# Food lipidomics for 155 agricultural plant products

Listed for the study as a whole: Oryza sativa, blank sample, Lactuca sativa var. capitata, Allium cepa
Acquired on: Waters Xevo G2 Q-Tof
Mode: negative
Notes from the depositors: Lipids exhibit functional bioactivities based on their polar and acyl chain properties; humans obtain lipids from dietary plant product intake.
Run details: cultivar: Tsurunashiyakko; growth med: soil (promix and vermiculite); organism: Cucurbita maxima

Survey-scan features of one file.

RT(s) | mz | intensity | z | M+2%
142 | 413.117 | 2.5e2 | - | -
142 | 123.055 | 2.3e2 | - | -
142 | 141.873 | 2.0e2 | - | -
143 | 160.843 | 6.0e2 | - | -
143 | 199.806 | 4.1e2 | - | -
143 | 670.456 | 2.6e2 | - | -
143 | 122.033 | 2.5e2 | - | -
144 | 765.441 | 3.0e2 | - | -
144 | 182.839 | 2.1e2 | - | -
144 | 637.383 | 6.0e2 | - | -
144 | 480.310 | 3.8e2 | - | -
145 | 255.822 | 4.3e2 | - | -
145 | 568.375 | 3.4e2 | - | -
145 | 636.377 | 3.1e2 | - | -
145 | 635.384 | 8.0e2 | - | -
145 | 783.474 | 3.3e2 | - | -
145 | 695.465 | 3.6e2 | - | -
145 | 187.861 | 3.2e2 | - | -
145 | 694.463 | 3.2e2 | - | -
145 | 136.050 | 2.4e2 | - | -
145 | 320.721 | 2.3e2 | - | -
146 | 637.398 | 6.1e2 | - | -
146 | 137.038 | 3.8e2 | - | -
146 | 199.802 | 3.7e2 | - | -
146 | 647.433 | 3.5e2 | - | -
146 | 880.432 | 3.0e2 | - | -
146 | 121.041 | 2.9e2 | - | -
146 | 784.472 | 1.9e2 | - | -
147 | 671.464 | 8.0e2 | - | -
147 | 646.430 | 6.9e2 | - | -
147 | 132.867 | 4.3e2 | - | -
147 | 195.809 | 7.7e2 | - | -
147 | 144.883 | 2.8e2 | - | -
148 | 195.812 | 7.7e2 | - | -
148 | 691.427 | 4.0e2 | 1 | -
148 | 257.817 | 4.4e2 | - | -
148 | 670.464 | 2.1e2 | - | -
148 | 221.846 | 6.3e2 | - | -
148 | 492.102 | 2.0e2 | - | -
148 | 788.504 | 1.9e2 | - | -
